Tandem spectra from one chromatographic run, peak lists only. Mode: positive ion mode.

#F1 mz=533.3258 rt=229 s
89.0596	999
103.0763	444
133.0846	871
144.0758	623
166.0920	640
173.0988	504
177.1121	862
221.1444	367
233.1106	342
237.0420	316
245.1453	324
249.0565	358
357.1530	316
441.2404	316
519.3193	333
530.2651	768
531.2555	452
531.3063	350

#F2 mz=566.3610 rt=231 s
89.0600	597
133.0843	999
141.0918	150
147.0997	292
155.0883	170
177.1143	500
179.0693	202
184.1147	135
199.1250	255
235.1562	187
250.1614	225
265.1707	140
291.1601	195
349.1620	140
549.2943	155
563.3059	395
563.3683	252
564.3333	370

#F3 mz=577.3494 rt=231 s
89.0582	811
133.0863	771
173.1014	464
177.1097	629
188.1045	464
195.1098	677
199.0932	472
210.1164	496
217.1221	519
239.1367	661
253.1552	401
254.1622	417
261.1473	606
281.1384	456
290.1624	409
307.1566	535
574.3059	653
575.3190	999

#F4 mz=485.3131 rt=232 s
89.0583	692
102.0689	285
115.0743	158
117.0854	137
124.0892	134
133.0843	741
153.0532	146
168.1075	127
177.0592	140
177.1113	209
191.0695	206
195.1100	158
235.1541	197
239.1507	143
325.1430	999
482.7783	328
483.1581	134
483.2707	644

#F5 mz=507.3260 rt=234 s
87.0451	178
89.0584	999
101.0641	197
123.0800	135
133.0860	810
137.0606	167
146.1030	164
155.0987	188
169.1070	164
177.1131	471
195.1203	153
199.1313	137
239.1439	135
289.2014	143
491.2651	153
504.7939	277
505.2698	447
505.3156	164

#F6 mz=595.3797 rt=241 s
89.0590	442
102.0719	141
124.0775	137
133.0853	999
162.1102	130
166.0884	184
177.1104	361
199.1254	329
221.1382	282
250.1487	116
316.8630	108
327.1999	116
397.2252	128
403.2400	110
539.2953	103
592.3301	141
592.8787	101
593.3287	650

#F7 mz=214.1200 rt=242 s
93.0687	102
107.0895	57
111.0781	70
130.0590	92
149.1326	83
171.0681	99
174.9926	121
181.1397	80
183.8203	73
189.8763	111
190.0821	60
192.0633	105
193.1039	232
195.1174	73
195.1424	124
196.0822	118
205.0372	70
214.1228	999

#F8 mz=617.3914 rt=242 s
89.0588	338
133.0859	388
243.9390	506
245.9360	515
246.9218	251
247.9321	364
267.9397	318
269.9366	259
274.9355	360
329.9551	253
351.9597	289
393.9716	396
413.9722	538
415.9710	251
475.9900	326
477.9822	446
540.0043	999
558.0184	306

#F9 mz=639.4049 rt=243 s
87.0465	163
89.0581	705
102.0676	185
133.0846	376
137.0596	169
147.1008	150
155.1041	156
166.0894	185
177.1120	903
184.0725	191
199.1365	166
210.1170	191
221.1397	233
285.0877	153
363.1600	153
367.1745	166
636.3411	258
637.3796	999

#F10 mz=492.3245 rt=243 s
89.0599	999
131.0841	210
133.0852	399
143.1077	189
147.0857	197
147.1002	249
251.1250	180
253.1365	176
333.1346	176
339.1811	176
411.2013	171
414.4263	210
474.2185	210
489.2479	343
489.2939	416
489.7828	244
490.2585	304
490.2892	407

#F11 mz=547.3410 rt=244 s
89.0622	703
103.0769	472
133.0857	999
144.0769	527
166.0872	722
168.1034	481
243.1194	435
253.1551	444
284.1125	537
291.1564	416
306.1147	416
307.1296	500
513.2800	490
522.2822	500
544.9028	657
544.9766	546
545.2708	768
545.3087	518

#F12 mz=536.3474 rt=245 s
80.0529	210
89.0596	383
102.0664	385
124.0805	266
133.0869	999
146.0925	389
155.0993	206
166.0895	159
177.1129	684
188.1038	193
191.1253	232
199.1257	166
219.1159	159
221.1366	300
499.3065	145
533.2599	234
533.3112	616
534.3245	380

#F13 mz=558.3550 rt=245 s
89.0605	850
101.0612	482
133.0842	815
143.1032	368
146.0913	491
177.1043	359
182.1256	359
204.7722	394
262.1223	596
270.9010	403
319.1928	377
327.2025	412
503.2601	368
509.2456	438
539.3828	359
555.2711	754
555.3209	999
555.8346	666

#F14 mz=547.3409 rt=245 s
80.0552	406
89.0584	999
102.0663	307
124.0817	915
133.0866	613
155.1019	341
158.0949	302
177.1125	841
188.1026	410
209.1237	514
210.1148	282
221.1400	297
349.1926	381
529.2700	391
533.3089	331
545.1040	311
545.2668	391
545.3132	742

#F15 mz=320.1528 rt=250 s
107.0482	999
108.0510	69
161.0658	70
170.0669	708
179.0714	323
188.0771	502
189.0828	83
190.1297	149
223.0945	78
224.0941	67
233.0842	94
241.1301	111
249.0787	205
251.0979	155
253.0825	85
267.0917	305
283.1700	103
284.1663	80

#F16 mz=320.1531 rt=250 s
107.0481	999
133.0671	166
170.0661	369
179.0690	399
182.0782	90
188.0791	498
189.1275	79
197.0827	99
231.0762	153
233.0820	148
243.1336	94
249.0759	163
251.0984	123
267.0863	316
283.1656	234
284.1725	92
301.1712	79
320.1529	157

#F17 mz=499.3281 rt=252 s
89.0599	930
95.0875	448
101.0623	712
109.0726	609
133.0861	999
145.0991	482
147.0775	551
177.1085	586
189.1289	655
247.0832	482
284.1326	459
292.1493	677
319.1581	459
351.1862	574
496.3044	816
496.7730	471
497.2712	965
497.3074	884

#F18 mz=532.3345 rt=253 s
89.0590	999
101.0588	774
111.0732	375
117.0803	508
131.0903	441
133.0865	699
155.1097	500
168.1080	483
191.1251	399
209.1189	557
245.1370	608
249.1171	375
253.1288	399
291.1630	366
295.1886	533
455.2399	358
515.3002	424
529.3194	924

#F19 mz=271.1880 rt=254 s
81.0686	101
93.0688	84
125.0590	58
127.0569	84
134.0720	67
137.1313	64
138.0177	61
147.1135	81
151.1362	58
153.1272	72
156.1018	72
195.1402	75
198.0587	96
199.0828	67
224.9856	64
235.2139	90
253.1878	78
271.1874	999

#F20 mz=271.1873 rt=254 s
79.0533	67
95.0918	75
112.0483	53
133.1192	55
144.0058	63
151.1485	53
173.1175	75
189.1073	57
192.0860	59
193.1364	75
199.1418	59
210.1243	81
225.1235	71
245.1283	65
253.1439	115
259.0826	67
262.0373	63
271.1905	999

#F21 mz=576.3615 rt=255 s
89.0602	999
115.0738	421
133.0887	412
147.1026	354
149.0969	220
163.0737	211
168.1096	278
203.1429	255
227.1303	233
251.1685	255
323.1865	211
347.1886	206
517.3010	242
558.3093	264
573.3123	376
573.8412	224
574.3158	331
574.3543	323

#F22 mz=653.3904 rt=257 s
87.0808	91
89.0561	161
99.0429	79
107.0669	96
123.1157	82
133.0892	346
177.1262	159
195.1165	86
393.2165	96
443.7829	82
508.2012	91
593.8574	86
635.2950	86
649.3528	103
650.3895	130
650.8881	98
651.3751	521
653.3864	999

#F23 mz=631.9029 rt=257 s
89.0578	429
115.0752	494
117.0533	376
133.0821	752
167.1087	516
185.0845	451
221.1484	419
231.1536	505
235.1507	505
307.1940	408
349.2003	408
415.2273	429
533.1767	408
561.2739	429
628.3043	795
628.3741	848
629.3249	999
629.3998	666

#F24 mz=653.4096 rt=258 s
89.0614	267
133.0837	307
149.0510	196
167.0674	203
177.1104	157
179.0833	139
235.7941	168
264.1825	175
265.1585	171
287.1836	175
335.1762	157
365.1870	164
447.2779	150
464.2534	161
650.3550	321
651.3099	282
651.3737	999
651.4329	150

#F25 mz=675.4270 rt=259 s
89.0595	342
173.0812	436
173.1189	487
177.1113	632
183.0986	427
191.1242	504
227.1334	401
235.1487	444
237.1042	495
279.0969	350
293.2275	461
397.2197	342
399.1990	512
665.3919	350
672.3558	521
672.4094	384
673.3499	999
673.4318	811

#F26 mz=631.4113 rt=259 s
89.0601	705
103.0408	418
133.0824	999
155.1003	411
177.1109	516
183.1005	346
209.1239	287
252.0982	320
333.1161	320
349.1818	496
434.2458	294
451.2356	392
497.2389	287
613.3428	372
628.3563	300
628.8711	490
629.3088	568
629.3549	574

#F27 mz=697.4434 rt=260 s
89.0580	470
147.1091	553
169.1143	338
177.1114	429
245.0711	330
260.1476	314
299.1142	297
312.1837	297
331.0405	297
335.1808	330
352.2003	330
414.1465	446
455.2870	446
507.2312	305
672.3914	446
693.7847	297
694.4086	965
695.3905	999

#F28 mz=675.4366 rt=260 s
89.0590	999
116.0804	516
123.0804	583
131.0762	662
133.0857	651
166.0959	516
175.1410	449
251.0894	482
256.1697	572
265.1729	427
279.1114	606
377.1378	673
672.3937	606
672.9127	561
673.3640	965
673.4566	640
673.7234	438
673.9321	482

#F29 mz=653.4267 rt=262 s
89.0612	111
101.0631	100
133.0838	364
141.0930	95
146.0947	232
173.1160	184
177.1110	332
187.0983	106
232.1252	106
265.1657	102
351.2036	102
367.1994	97
493.2586	125
495.2681	102
650.3640	298
650.8979	156
651.2673	97
651.3713	999

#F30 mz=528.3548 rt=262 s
87.0450	694
125.0965	569
133.0894	680
169.0937	652
173.0957	763
177.1112	694
191.1332	929
221.1363	596
263.0946	735
283.1600	541
284.1513	791
337.1118	694
361.1682	999
417.7124	596
494.2815	583
525.2974	971
526.2744	874
526.3184	555

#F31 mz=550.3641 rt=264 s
87.0451	382
89.0576	999
115.0768	363
133.0852	321
134.0884	315
147.0989	436
177.1166	606
183.1127	363
189.1107	339
227.1105	376
227.1293	454
267.1642	327
307.1588	648
335.1766	339
347.1918	285
373.2230	351
547.3216	539
548.3236	914

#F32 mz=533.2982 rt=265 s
87.0411	224
89.0580	364
101.0592	221
125.0593	179
133.0875	269
157.0897	146
173.1147	319
175.0959	146
227.1247	283
245.1332	216
355.2072	176
373.2188	204
417.2315	143
497.2862	221
499.3061	151
515.2916	378
531.2995	999
531.6352	241

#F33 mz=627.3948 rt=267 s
89.0610	209
133.0821	266
149.0946	133
184.0727	145
189.1124	121
201.1157	124
267.1173	139
307.1081	133
322.2105	133
351.1936	121
433.2065	154
589.3512	136
623.8757	185
624.0355	796
624.3477	266
624.8565	139
625.0320	281
625.2851	999

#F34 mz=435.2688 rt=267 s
135.0815	26
156.0095	28
160.0599	27
173.0363	26
183.1255	26
191.1338	32
227.1297	58
316.2175	26
333.2164	36
335.1918	26
377.2815	24
391.2476	51
399.1841	33
415.2624	36
417.2730	33
419.2360	29
433.2542	290
435.2715	999

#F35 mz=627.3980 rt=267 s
87.0416	162
113.0569	162
125.0955	190
133.0850	346
173.1140	120
177.1109	193
183.1002	126
225.1041	123
244.9666	117
451.2475	123
457.9927	165
527.2600	141
567.3408	150
623.8580	165
624.0335	999
624.3583	265
625.0403	313
625.3021	412

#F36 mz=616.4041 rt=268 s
117.0904	323
173.1157	468
212.9150	468
243.9407	536
245.9375	999
247.9354	767
269.9298	362
287.9504	357
290.9322	584
331.9536	555
333.9481	328
349.9585	468
391.9802	352
393.9664	815
455.9876	458
540.0104	622
613.2728	391
613.3170	632

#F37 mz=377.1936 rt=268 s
119.0869	62
122.0716	94
149.0289	86
167.1092	56
177.0873	64
179.0667	62
182.0151	52
193.0794	74
203.1065	62
211.0928	52
219.0927	66
239.1502	66
273.1429	58
283.1713	76
309.0808	54
375.2076	161
375.2258	181
377.1951	999

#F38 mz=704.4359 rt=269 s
89.0600	999
121.1040	339
133.0840	578
136.0900	312
163.0746	559
249.1698	477
250.1678	422
255.1422	330
285.1470	321
378.1903	394
407.2006	339
513.2359	376
554.7821	394
586.8538	367
662.3665	312
701.3823	541
702.4329	688
702.8831	403

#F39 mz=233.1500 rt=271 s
99.0808	68
124.9949	76
139.0508	68
143.0378	76
170.9999	66
171.1446	88
190.0752	76
191.1460	58
197.0937	91
203.1022	78
204.0436	55
209.0871	86
214.1387	66
215.0712	151
221.1187	66
222.1114	71
231.1160	78
233.1506	999

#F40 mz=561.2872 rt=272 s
89.0604	678
129.0610	327
133.0843	567
175.0972	561
177.1110	691
197.1261	351
227.1267	999
359.2197	450
383.2064	419
387.2025	542
401.2234	469
428.2360	327
525.2700	617
543.2793	512
557.8409	339
558.3337	697
559.2921	629
559.3240	814

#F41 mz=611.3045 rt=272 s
87.0464	124
89.0587	184
101.0592	112
115.0770	137
116.0774	108
123.0832	94
131.0695	108
133.0888	493
207.1040	98
263.0804	126
437.2198	106
495.2402	118
588.3365	112
607.4079	96
608.3438	381
609.3448	365
609.6930	147
611.3038	999

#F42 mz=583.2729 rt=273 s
89.0590	250
133.0837	204
173.1196	129
193.1178	72
209.1146	87
283.1736	70
318.1678	78
421.2226	92
423.1976	101
449.2483	82
579.8588	239
580.0118	142
580.2829	124
580.3467	469
580.6797	126
581.2576	267
581.3243	293
583.2772	999

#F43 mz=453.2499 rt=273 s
105.0709	93
199.0999	110
201.0520	119
205.1242	162
208.1004	93
223.1319	142
246.1396	101
359.0934	93
386.1602	104
413.1660	107
435.2679	130
450.2538	153
450.5133	93
451.1678	153
451.2236	223
451.2663	588
451.3102	246
453.2470	999

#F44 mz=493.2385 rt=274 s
89.0644	66
113.0593	61
119.0837	57
125.0931	47
133.1032	63
161.0932	63
203.0629	71
291.1061	57
319.1089	48
415.2561	53
484.5072	50
490.2211	73
490.2456	54
490.2887	56
491.2113	94
491.2655	149
491.3029	196
493.2433	999

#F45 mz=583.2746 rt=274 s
89.0596	217
101.0581	85
121.1021	78
133.0837	182
175.0800	78
177.1110	162
228.1399	90
239.1357	88
284.1340	80
579.8480	172
580.0027	295
580.3540	265
580.6838	93
581.2551	80
581.2960	332
581.3547	188
581.4296	90
583.2699	999

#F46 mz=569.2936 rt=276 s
89.0613	40
97.0978	33
133.0808	41
155.1034	32
175.1126	44
251.1250	51
283.1731	34
381.1889	58
395.1956	54
399.2009	35
409.2217	52
415.2363	47
495.2766	36
566.3066	70
566.4487	35
567.2425	36
567.3105	135
569.2919	999

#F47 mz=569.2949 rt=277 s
89.0582	40
115.0781	39
133.0880	53
161.0958	35
177.1111	38
191.1271	46
219.1341	36
245.1421	50
381.1852	62
382.1892	35
409.1789	50
409.2137	50
415.2315	37
459.2731	35
566.3080	51
566.4589	78
567.3110	143
569.2927	999

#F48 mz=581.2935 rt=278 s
89.0564	153
99.0490	59
131.0881	112
133.0872	217
173.1114	88
177.1116	124
183.1044	105
337.2182	82
338.1952	62
363.2134	82
377.1724	67
395.2041	69
479.2911	72
565.3417	61
578.3478	182
579.2848	120
579.3420	532
581.2937	999

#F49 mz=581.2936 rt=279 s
89.0577	252
115.0752	336
123.0822	132
133.0834	161
147.0959	134
177.1137	212
195.0991	124
251.1576	156
292.1091	156
393.1964	164
459.2642	124
463.2328	140
521.3156	239
563.2985	134
578.3436	258
579.2744	148
579.3555	677
581.2927	999

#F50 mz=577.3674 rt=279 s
89.0614	575
115.0739	248
133.0879	623
146.0929	252
147.0989	244
173.1262	199
177.1075	233
193.1215	199
195.1051	192
239.1442	199
275.1450	218
283.1704	240
335.2170	255
387.2455	237
417.2488	293
557.3049	237
575.0089	285
575.3241	999

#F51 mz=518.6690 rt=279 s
87.0457	528
89.0594	999
99.0813	707
101.0607	561
123.0555	471
125.0964	516
133.0845	516
147.0971	898
173.1312	483
263.1635	528
293.1514	516
360.1544	516
361.2266	572
499.2774	629
501.2851	483
501.3285	629
503.3280	786
515.9522	887

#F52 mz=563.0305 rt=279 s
89.0611	321
115.0756	191
124.0814	260
133.0843	529
146.0941	175
165.0906	169
176.1169	159
177.1108	140
189.1090	156
205.1385	185
307.2087	169
321.1610	140
361.2018	178
546.3195	146
559.3280	149
560.2804	175
560.3290	302
561.3401	999

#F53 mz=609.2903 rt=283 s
89.0605	336
101.0628	113
103.0694	88
115.0741	126
133.0842	212
146.0914	138
177.1135	287
189.1112	91
191.1271	162
206.1409	106
211.1200	86
263.0786	108
265.1568	108
354.2058	85
423.2010	114
607.3090	295
607.3535	265
609.2910	999

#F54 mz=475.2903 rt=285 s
135.1156	119
156.0891	87
167.1224	90
168.0939	85
177.1124	82
252.1176	77
279.1928	80
297.1933	80
329.2183	90
363.2191	94
370.6609	97
385.3141	82
441.3368	90
444.2686	82
473.2136	206
473.2617	135
473.3178	174
475.2855	999

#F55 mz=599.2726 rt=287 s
89.0577	184
117.0896	245
123.0817	175
131.0676	279
133.0845	524
146.0912	178
166.0924	169
168.1119	184
177.1126	377
197.1207	190
213.1104	211
245.0670	172
371.1990	184
425.1773	205
596.3545	248
597.2822	398
597.3511	493
599.2805	999

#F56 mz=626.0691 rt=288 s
89.0606	30
133.0854	60
182.9671	29
185.9482	29
229.9277	25
241.9426	30
245.9389	40
246.9248	31
269.9340	38
437.2219	34
475.9923	25
540.0126	31
541.0147	29
622.0305	160
623.0292	999
623.3297	56
624.0321	100
624.3043	28

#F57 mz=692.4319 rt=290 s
89.0614	409
97.0662	363
131.0845	371
133.0860	749
146.0944	363
147.0625	454
173.1186	628
265.1752	386
354.2155	530
357.2041	492
359.2012	379
675.3828	356
689.3472	666
689.3992	984
690.1586	356
690.3489	379
690.4175	999
692.4261	606

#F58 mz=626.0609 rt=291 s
133.0882	59
171.1389	38
175.0951	35
221.1380	31
227.1246	32
244.9308	31
245.9324	65
247.9343	44
331.9525	35
456.9818	31
457.1711	38
540.0027	35
541.0092	100
622.0294	218
623.0317	999
623.3245	42
623.3824	61
624.0339	193

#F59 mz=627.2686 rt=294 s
89.0608	228
115.0751	113
133.0870	245
177.1072	261
209.0776	132
213.1165	110
231.0572	126
245.0685	195
263.0788	104
435.1956	104
439.1730	209
576.3685	105
623.2924	190
624.0341	500
624.3080	999
625.3215	419
625.3752	217
627.2641	615

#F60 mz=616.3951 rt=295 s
89.0584	666
133.0868	626
227.1286	404
245.9344	803
246.9209	459
247.9286	666
269.9381	459
336.9528	399
351.9558	474
373.9627	515
393.9730	520
413.2135	575
413.9748	444
415.9716	570
477.9916	454
540.0069	999
613.3618	610
614.3314	434
